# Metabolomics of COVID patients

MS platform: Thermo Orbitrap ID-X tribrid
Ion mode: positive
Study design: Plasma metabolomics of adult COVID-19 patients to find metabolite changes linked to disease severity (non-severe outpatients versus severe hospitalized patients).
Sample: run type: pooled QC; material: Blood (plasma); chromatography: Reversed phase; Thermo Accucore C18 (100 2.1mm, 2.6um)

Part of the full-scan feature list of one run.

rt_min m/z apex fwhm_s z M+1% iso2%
10.45 235.167 2.0e5 2 - - -
10.45 109.065 1.9e5 24 - - -
10.45 381.261 1.8e5 6 - - -
10.45 296.220 1.8e5 3 - - -
10.45 207.136 1.7e5 5 - - -
10.45 191.179 1.5e5 19 - - -
10.45 484.303 1.5e5 3 - - -
10.47 131.082 5.5e5 88 - - -
10.47 213.185 4.2e5 9 - - -
10.47 359.240 2.9e5 5 - - -
10.47 279.110 2.3e5 3 - - -
10.47 351.178 2.2e5 5 - - -
10.47 301.177 1.5e5 3 - - -
10.48 299.162 1.5e6 4 1 15 -
10.48 119.019 8.9e5 12 - - -
10.48 309.206 3.8e5 10 - - -
10.48 241.177 3.0e5 3 - - -
10.48 245.160 2.7e5 3 - - -
10.48 161.096 2.5e5 6 - - -
10.48 349.235 2.4e5 6 - - -
10.48 203.107 2.1e5 6 - - -
10.48 139.075 2.0e5 28 - - -
10.48 367.209 1.7e5 12 - - -
10.48 83.086 1.4e5 20 - - -
10.49 273.206 1.5e6 4 1 13 -
10.49 259.190 7.7e5 4 - - -
10.49 231.159 3.6e5 4 - - -
10.49 186.185 2.2e5 7 - - -
10.49 393.243 2.1e5 12 - - -
10.49 234.162 1.9e5 3 - - -
10.49 255.195 1.7e5 27 - - -
10.49 341.251 1.6e5 11 - - -
10.49 257.151 1.5e5 3 - - -
10.50 123.081 9.2e5 32 - - -
10.50 241.180 4.1e5 4 - - -
10.50 139.112 3.2e5 6 - - -
10.50 239.201 2.7e5 18 - - -
10.50 199.133 2.2e5 6 - - -
10.50 457.277 2.1e5 6 - - -
10.50 323.219 2.0e5 21 - - -
10.50 353.250 2.0e5 10 - - -
10.50 81.070 1.9e5 18 - - -
10.50 198.185 1.9e5 4 - - -
10.50 391.283 1.6e5 15 - - -
10.50 217.143 1.6e5 8 - - -
10.51 281.138 1.0e6 6 1 16 -
10.51 411.093 1.0e6 4 1 21 19
10.51 251.237 7.2e5 4 1 18 -
10.51 163.148 7.2e5 4 - - -
10.51 249.185 5.6e5 3 - - -
10.51 109.101 4.7e5 12 - - -
10.51 323.207 4.1e5 4 - - -
10.51 195.174 3.9e5 6 - - -
10.51 265.177 3.1e5 12 - - -
10.51 456.274 2.9e5 3 - - -
10.51 357.157 2.6e5 4 - - -
10.51 395.259 2.5e5 13 - - -
10.51 393.261 2.4e5 7 - - -
10.51 107.086 2.2e5 12 - - -
10.51 149.132 1.9e5 5 - - -
10.51 272.258 1.8e5 4 - - -
10.51 425.251 1.6e5 8 - - -
10.51 409.256 1.4e5 13 - - -
10.52 297.083 6.1e5 6 - - -
10.52 351.090 4.7e5 6 - - -
10.52 121.101 4.7e5 6 - - -
10.52 95.086 4.5e5 20 - - -
10.52 373.274 4.2e5 4 1 31 -
10.52 123.117 3.3e5 10 - - -
10.52 267.172 3.2e5 3 - - -
10.52 389.111 3.2e5 4 - - -
10.52 368.425 3.1e5 4 - - -
10.52 188.164 2.9e5 4 - - -
10.52 113.096 2.8e5 5 - - -
10.52 377.266 2.6e5 6 - - -
10.52 302.269 2.5e5 5 - - -
10.52 153.127 2.2e5 6 - - -
10.52 111.081 2.2e5 37 - - -
10.52 135.117 2.0e5 9 - - -
10.52 125.096 1.8e5 27 - - -
10.52 133.065 1.7e5 9 - - -
10.52 311.098 1.6e5 11 - - -
10.52 349.271 1.6e5 3 - - -
10.52 365.277 1.5e5 3 - - -
10.53 365.266 1.0e6 5 1 21 -
10.53 120.102 8.2e5 13 - - -
10.53 281.248 7.7e5 21 - - -
10.53 267.193 3.9e5 4 - - -
10.53 245.211 2.6e5 3 - - -
10.53 229.086 2.3e5 4 - - -
10.53 240.232 2.2e5 4 - - -
10.53 347.256 1.7e5 6 - - -
10.53 289.154 1.5e5 3 - - -
10.54 84.960 1.4e6 12 - - -
10.54 472.303 1.1e6 4 1 23 -
10.54 409.292 8.2e5 4 1 23 -
10.54 414.300 7.0e5 4 1 33 -
10.54 339.251 6.2e5 6 - - -
10.54 269.247 5.6e5 4 1 26 -
10.54 291.230 5.1e5 4 - - -
10.54 288.253 4.8e5 4 - - -
10.54 327.214 3.4e5 4 - - -
10.54 383.204 2.1e5 7 - - -
10.54 351.214 1.8e5 17 - - -
10.55 365.136 4.1e5 4 - - -
10.55 279.193 2.7e5 17 - - -
10.55 225.185 2.5e5 13 - - -
10.55 163.075 2.1e5 3 - - -
10.55 223.169 1.8e5 11 - - -
10.56 407.183 6.4e5 4 1 23 -
10.56 337.235 5.3e5 17 - - -
10.56 399.250 5.1e5 3 1 19 -
10.56 421.232 5.0e5 4 - - -
10.56 129.066 4.5e5 58 - - -
10.56 227.201 4.5e5 21 - - -
10.56 313.274 3.8e5 7 - - -
10.56 458.324 3.2e5 3 - - -
10.56 253.216 3.0e5 18 - - -
10.56 88.969 2.5e5 39 - - -
10.56 409.274 2.5e5 18 - - -
10.56 367.245 2.3e5 10 - - -
10.56 369.281 1.9e5 22 - - -
10.56 263.237 1.6e5 12 - - -
10.57 116.986 1.2e6 25 - - -
10.57 335.125 8.8e5 4 1 23 -
10.57 255.232 7.2e5 7 - - -
10.57 285.243 7.1e5 5 1 20 -
10.57 163.039 5.5e5 4 - - -
10.57 251.128 5.4e5 4 - - -
10.57 313.143 3.8e5 4 - - -
10.57 257.226 3.6e5 6 - - -
10.57 91.054 3.4e5 5 - - -
10.57 159.076 3.3e5 70 - - -
10.57 251.164 2.0e5 4 - - -
10.57 379.282 1.7e5 6 - - -
10.57 265.216 1.7e5 14 - - -
10.57 181.050 1.6e5 4 - - -
10.57 259.175 1.5e5 3 - - -
10.58 200.201 1.1e6 6 - - -
10.58 293.209 9.0e5 6 1 17 -
10.58 205.086 5.7e5 4 - - -
10.58 279.232 4.0e5 19 1 23 -
10.58 271.227 3.3e5 6 - - -
10.58 299.219 2.6e5 4 - - -
10.58 132.066 2.2e5 44 - - -
10.58 342.290 1.9e5 24 - - -
10.58 417.336 1.7e5 4 - - -
10.58 347.134 1.6e5 4 - - -
10.58 343.246 1.6e5 4 - - -
10.58 381.084 1.6e5 3 - - -
10.58 338.233 1.6e5 4 - - -
10.58 435.308 1.5e5 11 - - -
10.59 335.219 4.9e5 15 - - -
10.59 485.113 4.0e5 4 1 36 -
10.59 221.154 2.2e5 5 - - -
10.59 188.075 1.6e5 39 - - -
10.59 463.130 1.6e5 3 - - -
10.59 405.298 1.5e5 10 - - -
10.59 257.211 1.5e5 6 - - -
10.60 143.082 1.8e6 183 - - -
10.60 120.102 8.9e5 6 - - -
10.60 357.300 4.5e5 5 1 24 -
10.60 355.266 3.3e5 12 - - -
10.60 99.092 3.2e5 47 - - -
10.60 315.193 2.4e5 4 - - -
10.60 169.086 2.3e5 27 - - -
10.60 351.251 2.1e5 16 - - -
10.60 361.271 2.0e5 5 - - -
10.60 116.071 2.0e5 38 - - -
10.60 340.275 1.6e5 21 - - -
10.60 207.174 1.5e5 10 - - -
10.60 323.277 1.5e5 18 - - -
10.61 236.096 1.0e6 94 - - -
10.61 355.284 9.1e5 5 1 25 45
10.61 341.287 8.4e5 37 - - -
10.61 397.292 7.1e5 4 1 29 -
10.61 205.988 3.1e5 54 - - -
10.61 295.227 2.8e5 7 - - -
10.61 339.289 2.8e5 5 - - -
10.61 397.201 2.5e5 5 - - -
10.61 269.211 2.1e5 3 - - -
10.61 373.295 2.0e5 4 - - -
10.61 297.204 2.0e5 7 - - -
10.62 187.071 1.7e6 149 - - -
10.62 425.215 5.8e5 4 - - -
10.62 319.224 4.9e5 22 - - -
10.62 204.142 3.3e5 4 - - -
10.62 251.201 2.6e5 4 - - -
10.62 522.597 2.5e5 4 - - -
10.62 315.157 2.3e5 5 - - -
10.62 372.347 1.9e5 7 - - -
10.62 104.963 1.8e5 37 - - -
10.62 307.261 1.6e5 21 - - -
10.62 403.232 1.4e5 4 - - -
10.64 118.979 9.0e5 42 - - -
10.64 463.233 5.3e5 8 1 24 -
10.64 419.183 4.7e5 6 1 31 -
10.64 88.953 4.3e5 17 - - -
10.64 493.314 2.3e5 7 - - -
10.64 222.183 2.1e5 6 - - -
10.64 317.209 1.9e5 6 - - -
10.64 209.190 1.5e5 19 - - -
10.65 116.986 1.5e6 4 - - -
10.65 101.096 7.8e5 9 - - -
10.65 379.264 4.6e5 21 1 22 -
10.65 241.216 3.6e5 17 - - -
10.65 267.268 3.0e5 25 - - -
10.65 263.198 2.8e5 9 - - -
10.65 537.339 1.7e5 5 - - -
10.65 293.175 1.7e5 5 - - -
10.65 394.329 1.6e5 6 - - -
10.65 307.029 1.6e5 7 - - -
10.65 281.209 1.5e5 16 - - -
10.65 367.264 1.5e5 13 - - -
10.66 425.109 5.2e5 6 1 28 24
10.66 371.101 4.9e5 8 1 23 -
10.66 295.188 3.2e5 7 - - -
10.66 449.287 3.0e5 6 - - -
10.66 111.117 2.7e5 4 - - -
10.66 419.313 2.6e5 10 - - -
10.66 531.220 2.3e5 8 - - -
10.66 115.087 1.8e5 41 - - -
10.66 114.066 1.8e5 60 - - -
10.66 214.217 1.7e5 9 - - -
10.66 415.283 1.6e5 5 - - -
10.67 309.204 1.7e6 4 1 15 -
10.67 173.092 1.0e6 71 1 11 -
10.67 313.235 4.0e5 4 - - -
10.67 199.169 3.9e5 5 - - -
10.67 269.209 2.9e5 5 - - -
10.67 85.076 2.4e5 80 - - -
10.67 343.266 2.3e5 23 - - -
10.67 401.287 2.2e5 4 - - -
10.67 405.261 2.0e5 6 - - -
10.67 399.214 1.9e5 8 - - -
10.68 305.245 7.0e5 27 - - -
10.68 397.311 3.1e5 26 - - -
10.68 395.295 3.0e5 42 - - -
10.68 267.656 3.0e5 5 - - -
10.68 411.290 2.9e5 26 - - -
10.68 327.271 2.5e5 26 - - -
10.68 357.261 2.4e5 4 - - -
10.68 559.131 2.2e5 4 - - -
10.68 127.956 1.8e5 49 - - -
10.68 391.318 1.6e5 6 - - -
10.69 132.958 1.1e6 44 - - -
10.69 339.271 7.7e5 26 - - -
10.69 371.327 6.4e5 4 - - -
10.69 469.185 3.0e5 4 - - -
10.69 343.303 2.6e5 25 - - -
10.69 397.274 2.5e5 25 - - -
10.69 275.644 2.0e5 5 - - -
10.69 284.631 1.6e5 4 - - -
10.69 69.070 1.4e5 22 - - -
10.71 283.263 1.5e6 9 1 17 -
10.71 323.256 1.0e6 7 1 19 -
10.71 299.258 4.1e5 7 1 28 -
10.71 534.317 4.0e5 5 1 28 -
10.71 265.253 3.3e5 6 - - -
10.71 225.091 2.5e5 4 - - -
10.71 786.600 1.8e5 18 - - -
10.71 316.285 1.8e5 3 - - -
10.71 276.661 1.5e5 3 - - -
10.72 313.274 9.0e5 4 1 19 -
10.72 311.294 4.5e5 4 - - -
10.72 333.276 4.2e5 4 - - -
10.72 758.569 3.5e5 21 - - -
10.72 357.282 3.3e5 18 - - -
10.72 550.628 2.6e5 5 1 53 -
10.72 637.305 2.4e5 4 - - -
10.72 306.249 1.5e5 9 - - -
10.73 321.240 1.5e6 6 1 18 -
10.73 393.279 4.9e5 19 - - -
10.73 355.303 4.8e5 62 - - -
10.73 173.961 3.0e5 29 - - -
10.73 363.220 2.5e5 3 - - -
10.73 634.452 2.2e5 4 - - -
10.73 282.251 1.8e5 20 - - -
10.73 385.202 1.8e5 3 - - -
10.73 323.294 1.6e5 3 - - -
10.74 595.381 1.8e6 5 1 39 9
10.74 639.407 9.7e5 5 1 50 -
10.74 73.065 7.8e5 22 - - -
10.74 297.242 5.3e5 25 - - -
10.74 683.433 4.7e5 5 1 36 -
10.74 590.426 4.7e5 4 1 35 -
10.74 427.245 3.6e5 8 1 36 -
10.74 363.287 3.2e5 4 - - -
10.74 173.536 2.8e5 4 - - -
10.74 289.131 2.8e5 3 - - -
10.74 727.460 2.6e5 4 - - -
10.74 441.264 2.3e5 4 - - -
10.74 397.237 2.2e5 4 - - -
10.74 227.128 2.2e5 4 - - -
10.74 573.399 2.0e5 4 - - -
10.74 275.258 1.8e5 6 - - -
10.74 678.478 1.6e5 3 - - -
10.75 502.374 8.2e5 4 1 29 -
10.75 546.400 7.6e5 4 1 29 -
10.75 441.321 6.9e5 4 1 24 -
10.75 272.258 5.5e5 6 - - -
10.75 203.103 4.2e5 45 - - -
10.75 287.207 4.1e5 3 - - -
10.75 171.149 3.6e5 17 - - -
10.75 381.279 3.0e5 25 - - -
10.75 390.773 2.3e5 9 - - -
10.75 294.240 2.0e5 5 - - -
10.75 415.303 1.5e5 5 - - -
10.76 458.347 7.5e5 4 1 28 -
10.76 397.295 6.2e5 4 1 24 -
10.76 331.224 5.3e5 4 1 26 -
10.76 414.321 4.7e5 4 1 30 -
10.76 485.347 4.3e5 4 1 44 -
10.76 529.373 3.2e5 4 - - -
10.76 250.086 3.1e5 4 - - -
10.76 159.982 2.9e5 44 - - -
10.76 227.128 2.9e5 2 - - -
10.76 336.326 2.7e5 4 - - -
10.76 384.193 2.7e5 4 - - -
10.76 283.224 2.5e5 6 - - -
10.76 370.295 2.3e5 4 - - -
10.76 327.252 1.7e5 21 - - -
10.76 191.972 1.5e5 29 - - -
10.77 257.074 4.6e5 32 - - -
10.77 217.082 3.6e5 28 - - -
10.77 183.102 2.3e5 38 - - -
10.77 284.084 2.1e5 3 - - -
10.77 309.986 1.8e5 11 - - -
10.77 371.277 1.7e5 4 - - -
10.77 381.336 1.6e5 4 - - -
10.77 379.282 1.4e5 9 - - -
10.78 88.953 4.9e5 13 - - -
10.78 121.017 2.8e5 51 - - -
10.78 307.224 2.6e5 13 - - -
10.78 445.120 1.8e5 6 - - -
10.78 211.069 1.8e5 27 - - -
10.78 499.128 1.5e5 9 - - -
10.78 538.350 1.5e5 4 - - -
10.79 325.235 1.5e6 4 1 18 -
10.79 335.256 3.6e5 27 - - -
10.79 349.177 2.5e5 4 - - -
10.79 237.097 2.1e5 33 - - -
10.79 429.261 1.9e5 7 - - -
10.79 303.253 1.6e5 2 - - -
10.79 309.297 1.5e5 34 - - -
10.80 233.113 4.4e5 55 - - -
10.80 526.293 3.3e5 6 - - -
10.80 352.321 2.8e5 4 - - -
10.80 521.345 1.8e5 5 - - -
10.81 502.293 9.2e5 7 1 27 -
10.81 267.229 3.2e5 4 - - -
10.81 477.318 2.5e5 4 - - -
10.81 191.103 2.2e5 55 - - -
10.81 374.303 1.8e5 4 - - -
10.81 447.272 1.5e5 5 - - -
10.82 355.282 6.0e5 8 1 22 -
10.82 289.274 4.9e5 5 1 18 -
10.82 70.981 4.1e5 13 - - -
10.82 433.292 2.3e5 6 - - -
10.82 262.635 1.7e5 7 - - -
10.82 461.360 1.4e5 8 - - -
10.83 250.635 2.1e5 7 - - -
10.83 425.287 2.0e5 4 - - -
10.84 120.979 1.8e6 62 - - -
10.84 478.293 1.6e6 9 1 22 -
10.84 106.964 1.2e6 29 - - -
10.84 228.232 5.6e5 8 1 20 -
10.84 250.214 2.5e5 4 - - -
10.85 118.964 8.2e5 27 - - -
10.85 97.101 1.6e5 6 - - -
10.87 337.308 7.5e5 4 1 20 -
10.87 473.345 3.4e5 4 - - -
10.87 383.295 2.5e5 29 - - -
10.87 309.240 2.2e5 18 - - -
10.87 84.081 1.5e5 73 - - -
10.88 385.292 6.2e5 4 1 17 -
10.88 429.319 5.8e5 4 1 22 -
10.88 379.300 3.8e5 31 - - -
10.88 120.020 3.3e5 35 - - -
10.88 443.334 2.5e5 14 - - -
10.88 517.371 2.5e5 4 - - -
10.88 258.623 2.5e5 9 - - -
10.88 253.214 2.1e5 4 - - -
10.88 338.342 1.8e5 4 - - -
10.88 465.153 1.4e5 7 - - -
10.89 120.102 1.1e6 20 - - -
10.89 152.969 6.0e5 62 - - -
10.89 341.266 5.4e5 4 - - -
10.89 377.266 4.3e5 4 1 29 -
10.89 169.086 2.4e5 7 - - -
10.89 325.272 1.4e5 5 - - -
10.90 136.954 1.5e6 106 - - -
10.90 323.175 1.0e6 4 1 23 -
10.90 339.250 6.1e5 4 1 17 -
10.90 134.035 5.5e5 55 - - -
10.90 357.204 3.4e5 4 - - -
10.90 73.014 3.1e5 55 - - -
10.90 440.277 2.3e5 6 - - -
10.90 322.168 2.1e5 3 - - -
10.90 163.977 1.6e5 9 - - -
